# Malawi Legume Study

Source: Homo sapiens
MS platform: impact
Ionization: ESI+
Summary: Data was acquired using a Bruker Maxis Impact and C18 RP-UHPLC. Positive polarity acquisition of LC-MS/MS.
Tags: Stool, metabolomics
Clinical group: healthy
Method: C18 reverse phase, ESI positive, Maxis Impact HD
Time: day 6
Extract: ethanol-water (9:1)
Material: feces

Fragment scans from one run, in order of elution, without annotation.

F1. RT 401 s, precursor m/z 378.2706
80.9483 Th / 31;
99.1146 Th / 62;
123.0771 Th / 31;
149.0916 Th / 38;
175.1520 Th / 36;
178.9421 Th / 35;
191.1821 Th / 46;
193.0999 Th / 31;
194.9889 Th / 48;
195.0828 Th / 46;
196.1342 Th / 35;
200.1627 Th / 40;
203.1739 Th / 38;
215.9857 Th / 39;
245.2256 Th / 36;
269.2312 Th / 95;
270.2254 Th / 35;
287.2359 Th / 100;
287.2663 Th / 38;
288.2335 Th / 35;
376.2098 Th / 33;
378.2733 Th / 100

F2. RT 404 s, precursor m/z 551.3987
95.0854 Th / 6;
184.0702 Th / 4;
197.1205 Th / 5;
243.1407 Th / 5;
263.2439 Th / 5;
264.2358 Th / 5;
319.1945 Th / 8;
337.2063 Th / 33;
338.2127 Th / 7;
355.2192 Th / 4;
374.2004 Th / 4;
374.2576 Th / 100;
374.7605 Th / 46;
375.2600 Th / 17;
551.3908 Th / 7

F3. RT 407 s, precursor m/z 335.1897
134.9865 Th / 21;
149.1307 Th / 19;
153.9902 Th / 25;
166.0060 Th / 16;
170.9968 Th / 16;
184.0373 Th / 21;
189.0024 Th / 18;
190.9674 Th / 17;
193.0356 Th / 37;
203.0279 Th / 18;
206.1286 Th / 19;
225.0515 Th / 25;
243.0485 Th / 25;
279.0868 Th / 18;
281.1061 Th / 19;
295.1282 Th / 28;
305.0885 Th / 25;
305.2347 Th / 25;
329.1150 Th / 17;
332.1343 Th / 18;
333.1526 Th / 100;
335.1880 Th / 32

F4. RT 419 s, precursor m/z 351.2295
84.0831 Th / 6;
87.0274 Th / 7;
121.0645 Th / 6;
131.0029 Th / 5;
152.0823 Th / 7;
154.9983 Th / 5;
167.1413 Th / 6;
180.0942 Th / 6;
184.0718 Th / 8;
239.2119 Th / 5;
242.0641 Th / 6;
249.0629 Th / 6;
265.1107 Th / 5;
301.1866 Th / 6;
305.1406 Th / 5;
305.2811 Th / 8;
327.1659 Th / 7;
331.2089 Th / 14;
333.2870 Th / 5;
349.2026 Th / 9;
349.3525 Th / 8;
351.2261 Th / 100

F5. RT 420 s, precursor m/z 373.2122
120.0781 Th / 5;
122.1039 Th / 6;
175.1365 Th / 7;
184.0695 Th / 5;
201.1198 Th / 4;
203.1452 Th / 5;
231.1334 Th / 4;
245.1244 Th / 4;
253.9924 Th / 5;
254.9271 Th / 4;
314.2830 Th / 5;
326.3375 Th / 5;
330.2641 Th / 5;
331.2457 Th / 4;
332.2207 Th / 8;
334.1503 Th / 4;
347.0775 Th / 4;
355.2582 Th / 9;
371.2671 Th / 10;
373.2101 Th / 100

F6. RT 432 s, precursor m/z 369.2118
85.0275 Th / 62;
91.0534 Th / 18;
104.0724 Th / 20;
132.0088 Th / 21;
133.0325 Th / 23;
133.0940 Th / 22;
149.1297 Th / 18;
171.0994 Th / 32;
229.9226 Th / 19;
231.0527 Th / 23;
235.1182 Th / 29;
253.0542 Th / 19;
277.1300 Th / 34;
282.1142 Th / 33;
305.0313 Th / 20;
323.1894 Th / 21;
324.3217 Th / 31;
325.1685 Th / 21;
326.2119 Th / 20;
351.1326 Th / 20;
367.3402 Th / 23;
369.2096 Th / 100

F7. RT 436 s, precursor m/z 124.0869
84.0517 Th / 4;
124.0870 Th / 100

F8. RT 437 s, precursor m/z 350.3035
80.9452 Th / 8;
171.1355 Th / 7;
181.7838 Th / 11;
184.0778 Th / 10;
216.9225 Th / 11;
226.9438 Th / 7;
308.2979 Th / 8;
348.1631 Th / 6;
348.1879 Th / 6;
348.2528 Th / 6;
350.2991 Th / 100

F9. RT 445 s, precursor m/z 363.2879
95.0857 Th / 6;
116.9905 Th / 4;
131.0007 Th / 5;
137.0665 Th / 9;
144.0895 Th / 7;
194.1187 Th / 5;
213.1184 Th / 7;
221.2111 Th / 5;
240.9892 Th / 5;
241.1895 Th / 5;
269.2730 Th / 5;
319.2264 Th / 5;
320.9861 Th / 5;
327.0861 Th / 5;
330.3031 Th / 5;
333.2583 Th / 5;
335.1476 Th / 5;
337.3670 Th / 6;
337.8066 Th / 6;
351.2641 Th / 4;
361.1292 Th / 4;
363.2901 Th / 100

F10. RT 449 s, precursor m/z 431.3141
85.0248 Th / 17;
97.0645 Th / 9;
124.1198 Th / 6;
158.0838 Th / 7;
165.0244 Th / 8;
166.0881 Th / 26;
167.0879 Th / 13;
172.9843 Th / 7;
192.0677 Th / 11;
195.0463 Th / 7;
204.9926 Th / 12;
211.0846 Th / 10;
212.1021 Th / 9;
246.1525 Th / 8;
309.0963 Th / 13;
351.2905 Th / 13;
361.2240 Th / 7;
369.2841 Th / 8;
429.1995 Th / 7;
429.3094 Th / 13;
429.3739 Th / 19;
431.3175 Th / 100

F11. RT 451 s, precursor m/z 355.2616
75.0253 Th / 6;
85.0920 Th / 8;
113.0819 Th / 16;
117.0712 Th / 7;
118.0920 Th / 7;
175.1319 Th / 7;
193.1934 Th / 10;
220.0976 Th / 8;
255.1264 Th / 7;
269.7047 Th / 11;
275.2012 Th / 11;
282.2707 Th / 7;
283.2627 Th / 10;
312.0405 Th / 7;
313.2333 Th / 8;
313.2899 Th / 15;
314.1191 Th / 12;
314.3013 Th / 7;
331.3114 Th / 12;
332.3156 Th / 8;
349.3185 Th / 15;
355.2634 Th / 100

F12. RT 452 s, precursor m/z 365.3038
86.0965 Th / 1;
110.0613 Th / 1;
136.0045 Th / 2;
140.9540 Th / 2;
179.1005 Th / 2;
182.0943 Th / 1;
190.9993 Th / 2;
205.0254 Th / 2;
237.0985 Th / 2;
298.0634 Th / 2;
318.2440 Th / 2;
321.2061 Th / 2;
336.8988 Th / 2;
339.2138 Th / 3;
344.0154 Th / 2;
356.7983 Th / 2;
357.1983 Th / 1;
357.2355 Th / 1;
361.1581 Th / 2;
363.2481 Th / 2;
363.2886 Th / 11;
365.3035 Th / 100

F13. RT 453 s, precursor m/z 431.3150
85.0990 Th / 2;
86.0264 Th / 2;
103.0432 Th / 2;
104.1090 Th / 2;
118.0636 Th / 2;
120.0808 Th / 18;
138.0975 Th / 2;
166.0868 Th / 31;
167.0868 Th / 2;
177.1637 Th / 2;
185.0096 Th / 2;
295.2203 Th / 2;
301.1344 Th / 2;
342.3040 Th / 2;
365.3034 Th / 2;
384.2852 Th / 2;
390.9958 Th / 2;
429.2959 Th / 5;
429.3360 Th / 2;
429.3684 Th / 2;
429.7166 Th / 3;
431.3158 Th / 100

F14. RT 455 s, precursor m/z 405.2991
109.1015 Th / 1;
122.0698 Th / 1;
125.0557 Th / 1;
188.8943 Th / 2;
225.1085 Th / 2;
263.2368 Th / 1;
288.1764 Th / 2;
303.2419 Th / 5;
339.2247 Th / 4;
340.2191 Th / 2;
347.2864 Th / 1;
357.2360 Th / 1;
360.3188 Th / 15;
361.3198 Th / 2;
362.3333 Th / 2;
389.0034 Th / 2;
390.1955 Th / 1;
403.2117 Th / 2;
403.2667 Th / 1;
405.2977 Th / 100

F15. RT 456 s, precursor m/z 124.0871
91.6341 Th / 3;
124.0869 Th / 100

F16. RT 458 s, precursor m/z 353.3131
85.0458 Th / 31;
93.0355 Th / 29;
117.0733 Th / 35;
127.0705 Th / 28;
132.9792 Th / 29;
138.0265 Th / 33;
163.1452 Th / 39;
167.0350 Th / 31;
167.1429 Th / 52;
185.0795 Th / 39;
231.1501 Th / 44;
243.0908 Th / 25;
248.2458 Th / 32;
263.2389 Th / 28;
305.2641 Th / 55;
306.9060 Th / 28;
313.2698 Th / 27;
331.3046 Th / 100;
333.3039 Th / 29;
334.9628 Th / 31;
351.1938 Th / 44;
351.2784 Th / 35

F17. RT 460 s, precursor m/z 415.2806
113.1305 Th / 9;
124.1243 Th / 8;
126.1292 Th / 8;
133.0001 Th / 9;
133.0225 Th / 7;
149.1351 Th / 6;
151.0745 Th / 35;
156.9994 Th / 6;
165.1612 Th / 8;
166.0969 Th / 8;
167.0834 Th / 6;
177.0880 Th / 17;
305.2455 Th / 7;
327.2306 Th / 48;
328.2286 Th / 13;
329.2306 Th / 7;
357.1327 Th / 6;
368.2529 Th / 6;
399.1956 Th / 7;
413.2132 Th / 8;
413.3799 Th / 8;
415.2771 Th / 100

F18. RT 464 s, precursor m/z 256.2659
83.0592 Th / 8;
83.0865 Th / 11;
93.0672 Th / 8;
95.0455 Th / 5;
97.0632 Th / 7;
121.1011 Th / 10;
128.9531 Th / 6;
161.9768 Th / 5;
214.1146 Th / 7;
219.2135 Th / 8;
256.2634 Th / 100

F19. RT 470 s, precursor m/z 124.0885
83.0612 Th / 3;
84.0463 Th / 2;
116.9721 Th / 4;
124.0862 Th / 100

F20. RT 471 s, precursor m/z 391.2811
107.9666 Th / 5;
109.1015 Th / 5;
133.0845 Th / 4;
145.0405 Th / 3;
149.0092 Th / 4;
164.0085 Th / 3;
167.0274 Th / 6;
168.1270 Th / 5;
184.8790 Th / 3;
185.0069 Th / 3;
203.0190 Th / 2;
259.1378 Th / 4;
293.1022 Th / 3;
295.1202 Th / 5;
303.2381 Th / 3;
320.8163 Th / 3;
321.9058 Th / 2;
327.8364 Th / 3;
343.8613 Th / 3;
362.2771 Th / 2;
389.2517 Th / 5;
391.2802 Th / 100

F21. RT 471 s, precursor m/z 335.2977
81.0713 Th / 64;
125.0973 Th / 41;
130.9996 Th / 59;
138.0748 Th / 64;
141.1617 Th / 48;
155.1104 Th / 55;
186.8776 Th / 59;
191.0726 Th / 43;
198.9890 Th / 100;
201.1691 Th / 48;
204.8946 Th / 59;
237.1094 Th / 73;
254.8768 Th / 48;
277.2216 Th / 55;
279.0352 Th / 59;
302.1176 Th / 48;
333.7463 Th / 75

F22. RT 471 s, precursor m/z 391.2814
81.0693 Th / 9;
123.1264 Th / 11;
130.9798 Th / 5;
153.0836 Th / 7;
155.0148 Th / 16;
258.1524 Th / 6;
261.0995 Th / 8;
281.9323 Th / 5;
284.9951 Th / 6;
296.2488 Th / 6;
312.1848 Th / 12;
323.1691 Th / 7;
331.0791 Th / 5;
331.2664 Th / 9;
336.1585 Th / 7;
375.1541 Th / 12;
377.3107 Th / 8;
389.2474 Th / 14;
389.2703 Th / 13;
391.2835 Th / 100

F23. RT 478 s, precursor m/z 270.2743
158.1536 Th / 4;
226.0900 Th / 5;
230.1402 Th / 6;
270.2770 Th / 100

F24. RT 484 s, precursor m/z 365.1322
90.9744 Th / 8;
139.9886 Th / 6;
146.1070 Th / 7;
149.0115 Th / 6;
158.9613 Th / 9;
179.1749 Th / 12;
184.0687 Th / 6;
184.8931 Th / 8;
199.0133 Th / 7;
207.0466 Th / 6;
214.0864 Th / 9;
217.1890 Th / 6;
235.1323 Th / 6;
237.1174 Th / 6;
239.1241 Th / 8;
242.8477 Th / 9;
243.2245 Th / 10;
256.0465 Th / 7;
284.8215 Th / 7;
306.8968 Th / 7;
363.2885 Th / 6;
365.1342 Th / 100

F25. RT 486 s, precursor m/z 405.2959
95.0838 Th / 6;
103.0078 Th / 7;
178.0512 Th / 7;
186.9884 Th / 5;
195.0643 Th / 5;
209.0084 Th / 4;
260.1764 Th / 6;
319.1178 Th / 4;
321.2948 Th / 5;
331.2581 Th / 12;
342.2213 Th / 5;
349.0010 Th / 7;
364.2135 Th / 5;
380.9940 Th / 7;
385.0071 Th / 4;
385.2582 Th / 5;
387.0944 Th / 5;
403.1979 Th / 6;
405.2961 Th / 100

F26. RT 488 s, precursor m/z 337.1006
122.9790 Th / 3;
125.1304 Th / 5;
141.1666 Th / 3;
142.9915 Th / 4;
150.1116 Th / 4;
152.0046 Th / 4;
256.2677 Th / 3;
298.3134 Th / 4;
311.8405 Th / 4;
315.2105 Th / 3;
317.3020 Th / 6;
327.9168 Th / 3;
335.1453 Th / 3;
335.2997 Th / 10;
337.1012 Th / 100

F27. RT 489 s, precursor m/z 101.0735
83.0853 Th / 100

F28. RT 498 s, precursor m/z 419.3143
140.0719 Th / 5;
168.0396 Th / 6;
185.8924 Th / 5;
196.0068 Th / 5;
201.0217 Th / 6;
216.9219 Th / 8;
221.0655 Th / 6;
234.0350 Th / 6;
242.8514 Th / 10;
251.1169 Th / 5;
267.0801 Th / 5;
305.1328 Th / 5;
332.2697 Th / 6;
354.0507 Th / 5;
360.7805 Th / 7;
381.3535 Th / 5;
394.2309 Th / 5;
404.3593 Th / 5;
408.7117 Th / 5;
417.3561 Th / 10;
417.3907 Th / 7;
419.3111 Th / 100

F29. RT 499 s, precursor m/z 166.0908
117.9599 Th / 12;
123.0903 Th / 9;
124.0849 Th / 100;
125.0715 Th / 18;
126.0641 Th / 15;
149.0674 Th / 9;
149.0892 Th / 11

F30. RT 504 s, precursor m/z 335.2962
95.0843 Th / 72;
109.0946 Th / 48;
121.1010 Th / 78;
129.0872 Th / 46;
132.9838 Th / 44;
133.1037 Th / 74;
135.1184 Th / 39;
149.1267 Th / 48;
159.1143 Th / 41;
169.1233 Th / 69;
189.1639 Th / 39;
191.1425 Th / 46;
200.8558 Th / 41;
223.1678 Th / 39;
245.1092 Th / 39;
258.1602 Th / 39;
267.1435 Th / 61;
289.2614 Th / 87;
293.2117 Th / 70;
327.9104 Th / 43;
333.1691 Th / 44;
335.2913 Th / 100

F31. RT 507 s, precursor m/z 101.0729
83.0841 Th / 5;
98.0076 Th / 13;
101.0702 Th / 100

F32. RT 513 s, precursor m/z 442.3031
123.0398 Th / 22;
125.0186 Th / 15;
126.9706 Th / 20;
161.9751 Th / 17;
183.0792 Th / 19;
184.8845 Th / 18;
185.8855 Th / 15;
187.0970 Th / 19;
203.0298 Th / 15;
204.0777 Th / 13;
205.9718 Th / 13;
220.2078 Th / 18;
237.1086 Th / 16;
237.2304 Th / 19;
237.9923 Th / 17;
287.0977 Th / 14;
301.1279 Th / 15;
321.2498 Th / 17;
344.1190 Th / 15;
399.2376 Th / 15;
440.3321 Th / 15;
442.3009 Th / 100

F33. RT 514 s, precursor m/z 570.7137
81.0332 Th / 10;
81.0722 Th / 13;
99.0397 Th / 9;
101.0647 Th / 9;
117.0910 Th / 18;
147.0209 Th / 11;
175.1207 Th / 11;
176.1328 Th / 8;
184.8875 Th / 8;
190.0291 Th / 9;
223.0931 Th / 10;
234.1185 Th / 9;
242.8444 Th / 9;
265.2593 Th / 8;
270.1927 Th / 11;
323.0257 Th / 11;
324.2768 Th / 9;
394.4281 Th / 9;
445.2811 Th / 8;
549.4911 Th / 11;
563.2192 Th / 9;
570.7209 Th / 100

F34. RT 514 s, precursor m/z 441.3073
82.9398 Th / 82;
87.0116 Th / 61;
137.0565 Th / 85;
140.0757 Th / 100;
161.1311 Th / 67;
184.8900 Th / 61;
195.1353 Th / 85;
197.0809 Th / 70;
204.1678 Th / 91;
207.0232 Th / 61;
241.0471 Th / 73;
269.2511 Th / 61;
282.7699 Th / 61;
315.1482 Th / 97;
352.6587 Th / 52;
366.8267 Th / 58;
416.2011 Th / 55;
427.3600 Th / 73;
438.7942 Th / 67;
439.2214 Th / 82;
439.2724 Th / 73;
439.3056 Th / 82

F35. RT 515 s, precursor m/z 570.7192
81.0260 Th / 10;
117.0896 Th / 9;
139.1489 Th / 4;
157.0996 Th / 5;
175.0890 Th / 5;
175.1290 Th / 4;
184.8853 Th / 5;
186.1245 Th / 4;
215.1446 Th / 5;
218.0472 Th / 5;
222.1510 Th / 5;
240.8947 Th / 5;
266.2852 Th / 4;
312.3026 Th / 5;
346.7865 Th / 4;
385.8622 Th / 4;
394.2605 Th / 5;
424.7645 Th / 5;
563.4052 Th / 4;
567.7912 Th / 5;
569.1595 Th / 5;
570.7196 Th / 100

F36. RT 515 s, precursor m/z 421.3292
90.9783 Th / 5;
127.1483 Th / 21;
140.0665 Th / 8;
149.0044 Th / 8;
149.0199 Th / 14;
150.0312 Th / 9;
155.0108 Th / 8;
213.9812 Th / 6;
221.0611 Th / 5;
223.0876 Th / 9;
255.0904 Th / 5;
293.1881 Th / 8;
353.2603 Th / 6;
361.2784 Th / 5;
383.7234 Th / 5;
403.2063 Th / 8;
419.2553 Th / 7;
419.3232 Th / 6;
421.3272 Th / 100

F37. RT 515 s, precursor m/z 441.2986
115.9567 Th / 4;
144.9913 Th / 5;
162.9048 Th / 12;
165.0864 Th / 4;
183.0546 Th / 7;
184.8871 Th / 5;
202.8989 Th / 7;
261.1880 Th / 7;
297.1904 Th / 5;
315.1549 Th / 6;
322.0501 Th / 8;
322.8000 Th / 6;
324.8122 Th / 5;
355.2646 Th / 6;
371.1667 Th / 4;
379.2598 Th / 5;
383.3152 Th / 6;
420.3817 Th / 5;
436.5076 Th / 8;
439.0866 Th / 4;
439.2447 Th / 5;
441.2940 Th / 100

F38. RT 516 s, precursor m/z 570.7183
81.0308 Th / 5;
117.0899 Th / 10;
145.0987 Th / 6;
215.1071 Th / 8;
233.1747 Th / 10;
251.0533 Th / 9;
252.2061 Th / 6;
267.1645 Th / 5;
285.2426 Th / 6;
285.2904 Th / 8;
302.2146 Th / 7;
340.2954 Th / 6;
355.9964 Th / 6;
414.4620 Th / 7;
485.2603 Th / 10;
490.0182 Th / 5;
532.3536 Th / 5;
553.3101 Th / 7;
567.8628 Th / 6;
568.4794 Th / 6;
568.5545 Th / 5;
570.7186 Th / 100

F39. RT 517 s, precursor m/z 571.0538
81.0313 Th / 5;
117.0920 Th / 3;
149.9429 Th / 2;
175.1284 Th / 6;
186.1219 Th / 4;
215.1431 Th / 5;
217.0945 Th / 3;
244.1600 Th / 4;
247.8285 Th / 3;
267.1844 Th / 4;
291.2190 Th / 4;
302.2066 Th / 3;
309.0801 Th / 2;
313.1979 Th / 2;
345.1711 Th / 2;
429.2814 Th / 2;
473.2970 Th / 2;
554.9575 Th / 2;
565.7802 Th / 2;
568.3719 Th / 2;
571.0544 Th / 100

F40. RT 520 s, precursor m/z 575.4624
116.9946 Th / 8;
140.0646 Th / 6;
175.1368 Th / 7;
179.0723 Th / 8;
190.9005 Th / 6;
198.9851 Th / 6;
236.2368 Th / 12;
300.3014 Th / 13;
307.0941 Th / 7;
308.8743 Th / 7;
318.2561 Th / 6;
321.2342 Th / 13;
371.7930 Th / 7;
424.3255 Th / 7;
479.0783 Th / 6;
504.4439 Th / 19;
505.4430 Th / 7;
509.2232 Th / 7;
573.3478 Th / 11;
573.4996 Th / 19;
573.7419 Th / 7;
575.4658 Th / 100

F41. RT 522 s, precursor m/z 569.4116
128.0659 Th / 34;
184.8873 Th / 39;
200.9531 Th / 34;
233.0385 Th / 37;
273.1893 Th / 82;
282.2871 Th / 44;
282.8521 Th / 34;
283.2838 Th / 79;
284.8160 Th / 38;
291.2200 Th / 51;
310.3041 Th / 46;
311.3083 Th / 57;
316.7498 Th / 41;
321.1260 Th / 36;
351.1340 Th / 38;
378.8528 Th / 37;
507.1140 Th / 37;
560.0303 Th / 46;
565.5709 Th / 49;
566.5651 Th / 100;
566.6115 Th / 46;
567.3051 Th / 45

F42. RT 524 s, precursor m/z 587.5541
81.0315 Th / 6;
82.9421 Th / 3;
144.1133 Th / 4;
175.1300 Th / 3;
182.9039 Th / 4;
186.1267 Th / 9;
190.8975 Th / 4;
197.1049 Th / 3;
215.1300 Th / 3;
261.2205 Th / 4;
264.1797 Th / 3;
273.1871 Th / 3;
299.1425 Th / 7;
307.2298 Th / 3;
355.2488 Th / 4;
420.7759 Th / 3;
429.3074 Th / 3;
476.3383 Th / 4;
558.0299 Th / 5;
584.3884 Th / 3;
586.0519 Th / 7;
587.5493 Th / 100

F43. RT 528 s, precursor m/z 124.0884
83.0608 Th / 2;
115.9650 Th / 1;
120.8583 Th / 1;
124.0869 Th / 100

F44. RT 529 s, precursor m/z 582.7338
81.0303 Th / 43;
83.0846 Th / 40;
108.0830 Th / 31;
115.0518 Th / 28;
115.0747 Th / 38;
117.0922 Th / 86;
185.1172 Th / 36;
186.1236 Th / 100;
215.1441 Th / 41;
228.8140 Th / 35;
229.2395 Th / 28;
244.1758 Th / 29;
247.8260 Th / 69;
279.2880 Th / 31;
281.2492 Th / 40;
293.2639 Th / 35;
330.8752 Th / 29;
331.2218 Th / 50;
342.2285 Th / 43;
495.8140 Th / 32;
510.8239 Th / 28;
579.6531 Th / 47

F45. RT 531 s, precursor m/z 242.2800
113.1280 Th / 77;
144.9789 Th / 73;
162.0794 Th / 92;
184.8856 Th / 100;
197.1113 Th / 65;
210.8861 Th / 85;
238.9209 Th / 77

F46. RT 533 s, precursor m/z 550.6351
85.1043 Th / 1;
184.8933 Th / 1;
186.1273 Th / 2;
200.1179 Th / 2;
235.9667 Th / 1;
263.1468 Th / 1;
282.2812 Th / 1;
296.3298 Th / 4;
298.2827 Th / 1;
298.3460 Th / 15;
299.3568 Th / 5;
315.3320 Th / 1;
373.7013 Th / 2;
384.9675 Th / 2;
405.2260 Th / 2;
413.7336 Th / 1;
476.7916 Th / 1;
504.6710 Th / 1;
547.7902 Th / 1;
548.3778 Th / 2;
548.4401 Th / 1;
550.6304 Th / 100

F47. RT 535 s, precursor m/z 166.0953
108.0645 Th / 4;
109.0276 Th / 4;
123.0537 Th / 5;
123.0782 Th / 4;
124.0871 Th / 100;
125.0703 Th / 6;
125.0905 Th / 11;
126.0540 Th / 13;
126.0723 Th / 6;
148.0874 Th / 9;
149.0828 Th / 16

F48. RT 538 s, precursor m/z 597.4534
81.0311 Th / 6;
117.0905 Th / 35;
175.1379 Th / 9;
215.1438 Th / 9;
224.2384 Th / 6;
226.9505 Th / 6;
233.1787 Th / 7;
236.2385 Th / 57;
237.2415 Th / 16;
244.1753 Th / 14;
254.2482 Th / 20;
264.2691 Th / 72;
265.2755 Th / 10;
282.2821 Th / 12;
429.2794 Th / 8;
558.5585 Th / 8;
559.5754 Th / 7;
576.5699 Th / 100;
577.5739 Th / 60;
578.5552 Th / 8;
578.5871 Th / 13;
597.4468 Th / 22

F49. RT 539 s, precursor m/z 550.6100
121.0843 Th / 18;
183.0672 Th / 20;
216.9226 Th / 18;
226.9260 Th / 18;
252.7175 Th / 22;
262.1385 Th / 19;
269.3028 Th / 19;
277.1845 Th / 21;
284.1949 Th / 21;
296.3347 Th / 26;
298.2859 Th / 19;
298.3466 Th / 100;
299.3506 Th / 51;
358.0565 Th / 20;
383.0030 Th / 19;
457.7623 Th / 17;
459.8098 Th / 22;
480.3521 Th / 25;
491.2238 Th / 20;
515.8920 Th / 19;
548.1890 Th / 26;
548.4089 Th / 19

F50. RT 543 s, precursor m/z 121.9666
80.9350 Th / 10;
82.0520 Th / 12;
94.0652 Th / 16;
121.9668 Th / 100

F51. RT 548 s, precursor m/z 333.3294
80.9462 Th / 5;
85.0982 Th / 2;
107.9618 Th / 3;
114.0524 Th / 3;
122.0848 Th / 6;
123.0927 Th / 11;
124.0984 Th / 3;
126.0263 Th / 3;
135.0924 Th / 3;
149.0605 Th / 5;
151.0046 Th / 3;
165.9262 Th / 3;
182.9204 Th / 3;
201.1643 Th / 3;
214.8734 Th / 2;
245.1291 Th / 3;
285.8092 Th / 2;
296.8007 Th / 3;
298.9389 Th / 4;
331.2158 Th / 10;
331.2593 Th / 2;
333.3270 Th / 100

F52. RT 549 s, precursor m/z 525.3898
85.1021 Th / 8;
175.1356 Th / 8;
190.9012 Th / 18;
192.0750 Th / 7;
193.9118 Th / 6;
202.8946 Th / 6;
208.9110 Th / 9;
216.9228 Th / 7;
218.9167 Th / 7;
226.9468 Th / 10;
231.9294 Th / 9;
236.2385 Th / 6;
245.1541 Th / 9;
298.3557 Th / 7;
325.2107 Th / 27;
337.1039 Th / 7;
337.1812 Th / 9;
464.2778 Th / 7;
483.0136 Th / 6;
522.5980 Th / 52;
523.6010 Th / 34;
525.3904 Th / 100

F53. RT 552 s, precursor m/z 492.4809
90.9734 Th / 13;
107.9678 Th / 12;
111.1152 Th / 8;
158.9616 Th / 21;
206.8711 Th / 8;
218.0458 Th / 8;
220.2195 Th / 12;
236.2371 Th / 41;
242.8622 Th / 10;
254.2483 Th / 12;
264.2694 Th / 72;
265.2664 Th / 11;
282.2823 Th / 11;
292.1178 Th / 8;
301.0193 Th / 9;
313.2734 Th / 8;
371.7970 Th / 9;
453.3398 Th / 11;
454.3148 Th / 8;
474.4755 Th / 52;
489.3183 Th / 17;
492.4816 Th / 100

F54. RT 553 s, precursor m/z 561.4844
93.0691 Th / 4;
138.0953 Th / 5;
139.1470 Th / 5;
158.9652 Th / 15;
177.1672 Th / 5;
226.9510 Th / 19;
231.1408 Th / 5;
282.2805 Th / 9;
310.3101 Th / 9;
333.2744 Th / 8;
351.7118 Th / 5;
419.1623 Th / 6;
484.0904 Th / 5;
515.3486 Th / 7;
540.5295 Th / 5;
558.4850 Th / 10;
559.2584 Th / 6;
559.3062 Th / 4;
559.3740 Th / 36;
559.5161 Th / 44;
559.8643 Th / 10;
561.4904 Th / 100

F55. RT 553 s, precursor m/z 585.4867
80.9465 Th / 43;
90.9807 Th / 38;
99.0850 Th / 24;
195.0126 Th / 31;
200.1245 Th / 31;
205.0908 Th / 24;
226.9589 Th / 30;
264.2712 Th / 100;
265.2747 Th / 57;
277.2132 Th / 24;
282.2892 Th / 62;
302.8189 Th / 23;
389.2595 Th / 24;
565.6060 Th / 27;
568.4803 Th / 38;
569.4605 Th / 26;
569.5109 Th / 80;
582.3523 Th / 39;
582.8958 Th / 56;
583.3083 Th / 38;
583.3891 Th / 47;
583.8698 Th / 30

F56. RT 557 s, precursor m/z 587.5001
82.9418 Th / 9;
108.0869 Th / 5;
155.0010 Th / 5;
165.0865 Th / 5;
216.9224 Th / 5;
264.2681 Th / 6;
284.8180 Th / 6;
290.8862 Th / 6;
303.2262 Th / 8;
305.2447 Th / 5;
391.2193 Th / 8;
411.0201 Th / 5;
486.2039 Th / 8;
498.8386 Th / 6;
554.3454 Th / 5;
558.0345 Th / 10;
567.3993 Th / 5;
583.8882 Th / 12;
585.2906 Th / 6;
585.4205 Th / 9;
585.4904 Th / 100;
587.5068 Th / 77

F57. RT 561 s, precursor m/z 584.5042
121.1032 Th / 10;
125.0954 Th / 9;
135.1165 Th / 22;
149.1356 Th / 8;
158.9639 Th / 13;
184.8927 Th / 11;
200.2098 Th / 11;
247.2416 Th / 23;
265.2509 Th / 29;
267.2658 Th / 13;
283.2639 Th / 77;
284.2690 Th / 9;
311.2967 Th / 13;
420.8932 Th / 11;
447.1302 Th / 8;
465.7336 Th / 8;
581.4449 Th / 20;
582.3217 Th / 12;
582.3742 Th / 57;
582.4518 Th / 27;
582.8626 Th / 18;
584.5056 Th / 100

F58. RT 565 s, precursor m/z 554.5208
203.1237 Th / 7;
215.1134 Th / 7;
216.9235 Th / 7;
252.2652 Th / 15;
264.2690 Th / 36;
265.2443 Th / 7;
265.2699 Th / 11;
282.2751 Th / 6;
283.2841 Th / 7;
298.3417 Th / 5;
299.3454 Th / 9;
318.2970 Th / 5;
343.7812 Th / 5;
367.2568 Th / 5;
431.2786 Th / 5;
518.4994 Th / 10;
536.5040 Th / 17;
537.4941 Th / 7;
551.6302 Th / 100;
551.8187 Th / 5;
552.5858 Th / 5;
552.6429 Th / 20

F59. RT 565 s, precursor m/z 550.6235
109.1012 Th / 1;
148.0095 Th / 1;
216.9248 Th / 1;
221.1105 Th / 1;
226.9594 Th / 3;
253.0687 Th / 1;
264.2721 Th / 3;
282.2445 Th / 1;
282.2799 Th / 2;
284.7624 Th / 1;
298.3455 Th / 10;
299.3511 Th / 5;
301.3430 Th / 1;
349.1862 Th / 2;
381.8971 Th / 1;
532.5212 Th / 2;
536.5101 Th / 2;
547.4089 Th / 2;
548.4090 Th / 2;
548.4529 Th / 2;
548.4969 Th / 1;
550.6271 Th / 100

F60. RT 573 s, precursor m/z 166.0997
82.0250 Th / 5;
84.0434 Th / 5;
106.0176 Th / 4;
123.0692 Th / 4;
124.0407 Th / 4;
124.0576 Th / 7;
124.0871 Th / 91;
125.0748 Th / 5;
126.0842 Th / 4;
148.0875 Th / 10;
163.8804 Th / 4;
166.0991 Th / 100

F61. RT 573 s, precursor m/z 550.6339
80.9472 Th / 1;
158.9603 Th / 1;
178.0707 Th / 2;
183.0655 Th / 1;
207.1709 Th / 1;
216.9239 Th / 2;
222.9767 Th / 1;
245.0873 Th / 1;
251.1213 Th / 1;
296.3309 Th / 1;
298.3470 Th / 10;
299.3464 Th / 2;
313.2819 Th / 1;
315.2012 Th / 1;
325.2066 Th / 2;
383.3180 Th / 2;
468.2983 Th / 1;
491.2505 Th / 1;
503.5045 Th / 1;
547.3043 Th / 1;
548.4565 Th / 1;
550.6279 Th / 100

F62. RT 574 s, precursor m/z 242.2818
85.1012 Th / 4;
107.9645 Th / 4;
121.0603 Th / 4;
133.0753 Th / 3;
133.9735 Th / 9;
160.1039 Th / 5;
164.0814 Th / 3;
174.1030 Th / 3;
176.1013 Th / 3;
216.1556 Th / 2;
217.1436 Th / 4;
242.2849 Th / 100

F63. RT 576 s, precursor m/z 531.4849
82.9441 Th / 2;
90.9761 Th / 3;
158.9623 Th / 6;
177.0125 Th / 2;
184.8922 Th / 1;
197.9816 Th / 3;
210.8123 Th / 2;
226.9510 Th / 19;
253.2543 Th / 2;
260.9930 Th / 2;
264.0964 Th / 2;
303.1143 Th / 2;
309.1404 Th / 2;
324.6580 Th / 2;
362.1317 Th / 2;
395.1882 Th / 2;
426.2522 Th / 2;
467.2157 Th / 2;
485.2236 Th / 2;
525.4984 Th / 2;
526.6902 Th / 2;
531.4845 Th / 100
